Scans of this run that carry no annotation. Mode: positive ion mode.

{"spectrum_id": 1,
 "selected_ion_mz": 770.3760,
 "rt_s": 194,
 "mz": [120.055, 129.077, 183.129, 211.127, 217.117, 227.086, 229.138, 344.173, 358.190, 360.183],
 "intensity": [451, 421, 993, 983, 394, 540, 439, 999, 374, 826]}

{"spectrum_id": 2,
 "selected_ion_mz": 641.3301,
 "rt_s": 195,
 "mz": [70.032, 86.066, 120.054, 183.129, 184.132, 211.127, 217.116, 245.113, 286.164, 330.207],
 "intensity": [200, 109, 554, 999, 140, 284, 150, 157, 426, 234]}

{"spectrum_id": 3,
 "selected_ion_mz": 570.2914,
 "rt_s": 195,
 "mz": [70.032, 120.054, 169.112, 197.109, 217.116, 263.125, 360.183, 361.186, 376.215, 473.271],
 "intensity": [228, 192, 292, 231, 234, 999, 726, 213, 215, 589]}

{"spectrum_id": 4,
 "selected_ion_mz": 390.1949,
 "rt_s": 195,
 "mz": [84.013, 86.066, 110.044, 120.054, 121.058, 132.077, 166.064, 186.072, 197.110, 231.097],
 "intensity": [81, 205, 59, 999, 120, 59, 85, 85, 100, 201]}

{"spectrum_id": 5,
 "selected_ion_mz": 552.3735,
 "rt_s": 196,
 "mz": [70.032, 86.065, 120.054, 183.129, 211.127, 229.139, 326.196, 342.229, 439.286, 440.289],
 "intensity": [245, 339, 318, 999, 716, 414, 331, 418, 999, 308]}

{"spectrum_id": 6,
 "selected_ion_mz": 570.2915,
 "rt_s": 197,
 "mz": [70.032, 120.054, 169.112, 197.109, 217.117, 263.125, 360.183, 361.186, 376.215, 473.272],
 "intensity": [228, 198, 213, 184, 199, 999, 701, 195, 171, 394]}

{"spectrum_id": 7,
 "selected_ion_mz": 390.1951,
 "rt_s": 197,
 "mz": [70.032, 84.014, 84.050, 86.065, 110.044, 120.054, 121.058, 129.076, 186.071, 231.098],
 "intensity": [92, 72, 101, 248, 166, 999, 83, 146, 77, 133]}

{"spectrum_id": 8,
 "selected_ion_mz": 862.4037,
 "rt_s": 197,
 "mz": [169.112, 197.110, 263.125, 264.128, 326.161, 372.148, 443.223, 471.219, 588.302, 600.266],
 "intensity": [330, 201, 999, 142, 663, 408, 205, 259, 116, 134]}

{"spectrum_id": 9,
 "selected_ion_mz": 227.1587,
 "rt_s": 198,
 "mz": [72.011, 86.066, 98.067, 110.043, 112.086, 114.064, 154.136, 182.133, 199.161, 227.159],
 "intensity": [267, 799, 238, 98, 86, 592, 999, 528, 98, 125]}

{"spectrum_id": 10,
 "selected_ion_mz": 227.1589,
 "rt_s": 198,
 "mz": [72.011, 86.066, 98.068, 113.008, 114.064, 154.136, 182.064, 182.134, 199.160, 227.158],
 "intensity": [481, 999, 298, 80, 769, 943, 184, 670, 120, 134]}

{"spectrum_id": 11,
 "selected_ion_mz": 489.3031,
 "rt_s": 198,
 "mz": [70.032, 86.066, 120.054, 183.129, 184.133, 211.126, 217.116, 227.159, 245.113, 261.145],
 "intensity": [352, 378, 887, 999, 168, 467, 354, 210, 283, 457]}

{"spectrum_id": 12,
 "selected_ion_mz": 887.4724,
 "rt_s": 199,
 "mz": [183.130, 233.113, 261.110, 337.214, 365.210, 480.278, 481.281, 627.349, 772.405, 887.471],
 "intensity": [146, 103, 110, 403, 544, 613, 155, 119, 135, 999]}

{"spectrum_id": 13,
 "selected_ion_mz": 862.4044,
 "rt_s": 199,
 "mz": [120.054, 169.113, 197.110, 211.127, 229.138, 263.125, 326.161, 326.195, 372.148, 471.220],
 "intensity": [243, 414, 297, 278, 330, 999, 685, 248, 358, 253]}

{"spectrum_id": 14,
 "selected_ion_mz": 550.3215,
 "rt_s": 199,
 "mz": [70.032, 86.066, 183.129, 211.127, 212.130, 229.138, 230.142, 324.217, 342.229, 439.285],
 "intensity": [87, 58, 367, 480, 55, 999, 118, 94, 50, 38]}

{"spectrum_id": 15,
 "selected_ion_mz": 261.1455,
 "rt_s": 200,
 "mz": [86.065, 103.026, 105.042, 113.007, 114.064, 120.054, 121.058, 132.056, 188.123, 216.120],
 "intensity": [59, 133, 112, 88, 48, 999, 63, 88, 242, 52]}

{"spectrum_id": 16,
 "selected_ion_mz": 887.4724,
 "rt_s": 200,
 "mz": [183.130, 211.127, 229.139, 337.214, 365.211, 383.222, 480.277, 627.350, 772.406, 887.471],
 "intensity": [190, 163, 206, 447, 579, 175, 632, 152, 156, 999]}

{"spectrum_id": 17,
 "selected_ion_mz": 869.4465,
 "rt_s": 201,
 "mz": [217.117, 227.086, 229.138, 245.113, 344.172, 345.176, 379.189, 498.268, 526.263, 588.301],
 "intensity": [319, 273, 91, 91, 999, 171, 153, 112, 98, 215]}

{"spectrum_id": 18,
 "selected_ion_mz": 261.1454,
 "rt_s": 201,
 "mz": [86.065, 103.025, 105.041, 110.044, 113.007, 114.064, 120.054, 121.058, 132.055, 188.123],
 "intensity": [121, 144, 93, 85, 105, 73, 999, 81, 91, 301]}

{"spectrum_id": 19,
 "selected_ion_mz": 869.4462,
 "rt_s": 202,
 "mz": [183.129, 211.127, 217.116, 227.086, 229.138, 244.114, 344.173, 345.175, 379.192, 588.301],
 "intensity": [171, 227, 399, 348, 407, 137, 999, 196, 141, 180]}

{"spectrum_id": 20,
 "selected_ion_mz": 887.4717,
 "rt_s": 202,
 "mz": [183.129, 211.127, 229.138, 245.114, 337.215, 365.210, 383.221, 480.278, 627.350, 887.470],
 "intensity": [277, 252, 788, 234, 494, 575, 954, 590, 396, 999]}

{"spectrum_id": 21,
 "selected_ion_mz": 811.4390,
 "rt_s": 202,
 "mz": [70.032, 120.054, 129.077, 169.113, 183.130, 211.126, 229.139, 244.114, 245.115, 439.285],
 "intensity": [182, 165, 186, 307, 348, 354, 925, 999, 200, 193]}

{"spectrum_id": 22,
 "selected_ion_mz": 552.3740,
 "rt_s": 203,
 "mz": [70.032, 86.065, 183.130, 184.133, 211.127, 212.130, 229.139, 230.142, 324.218, 552.373],
 "intensity": [145, 79, 452, 56, 498, 74, 999, 157, 84, 58]}

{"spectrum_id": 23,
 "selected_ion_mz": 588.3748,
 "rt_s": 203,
 "mz": [86.065, 120.054, 183.129, 211.127, 217.117, 245.113, 246.117, 324.218, 358.204, 588.375],
 "intensity": [209, 277, 612, 599, 686, 999, 192, 196, 477, 177]}

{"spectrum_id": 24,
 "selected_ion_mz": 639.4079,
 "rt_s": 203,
 "mz": [70.032, 120.054, 127.061, 155.059, 183.130, 211.127, 217.116, 229.139, 284.127, 342.229],
 "intensity": [151, 153, 193, 477, 999, 712, 156, 861, 169, 738]}

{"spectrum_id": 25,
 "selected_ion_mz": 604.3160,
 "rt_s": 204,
 "mz": [70.032, 120.054, 183.129, 201.088, 217.116, 229.085, 229.138, 230.142, 268.152, 376.161],
 "intensity": [102, 183, 165, 103, 99, 88, 999, 102, 156, 217]}

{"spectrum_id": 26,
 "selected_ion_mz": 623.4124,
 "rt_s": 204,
 "mz": [183.130, 211.126, 229.138, 230.141, 282.169, 393.963, 475.990, 477.986, 540.004, 558.016],
 "intensity": [322, 195, 999, 165, 288, 138, 137, 233, 618, 209]}

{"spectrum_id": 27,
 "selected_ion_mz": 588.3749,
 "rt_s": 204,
 "mz": [86.066, 120.054, 183.129, 211.127, 217.117, 231.154, 245.114, 246.117, 324.218, 358.204],
 "intensity": [272, 348, 674, 633, 748, 181, 999, 197, 184, 443]}

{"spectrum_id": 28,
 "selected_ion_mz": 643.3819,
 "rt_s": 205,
 "mz": [127.061, 155.059, 183.129, 211.127, 217.117, 229.139, 245.171, 284.127, 342.229, 343.232],
 "intensity": [278, 533, 999, 696, 141, 178, 159, 215, 786, 189]}

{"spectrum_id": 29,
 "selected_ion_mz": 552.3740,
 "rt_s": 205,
 "mz": [70.032, 86.066, 120.054, 183.129, 184.132, 211.127, 212.129, 229.138, 230.141, 324.218],
 "intensity": [137, 118, 95, 425, 61, 463, 74, 999, 157, 83]}

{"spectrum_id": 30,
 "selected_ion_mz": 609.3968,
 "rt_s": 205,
 "mz": [70.032, 120.054, 143.094, 183.129, 211.127, 229.139, 230.142, 268.152, 269.155, 439.285],
 "intensity": [127, 76, 95, 299, 148, 999, 157, 311, 65, 62]}

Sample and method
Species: Paenibacillus
MS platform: impact HD
Study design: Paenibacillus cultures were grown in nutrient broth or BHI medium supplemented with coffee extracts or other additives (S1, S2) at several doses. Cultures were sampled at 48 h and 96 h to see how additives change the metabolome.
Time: 48 h
Material: bacterial culture extract
Medium: Nutrient Broth
Project: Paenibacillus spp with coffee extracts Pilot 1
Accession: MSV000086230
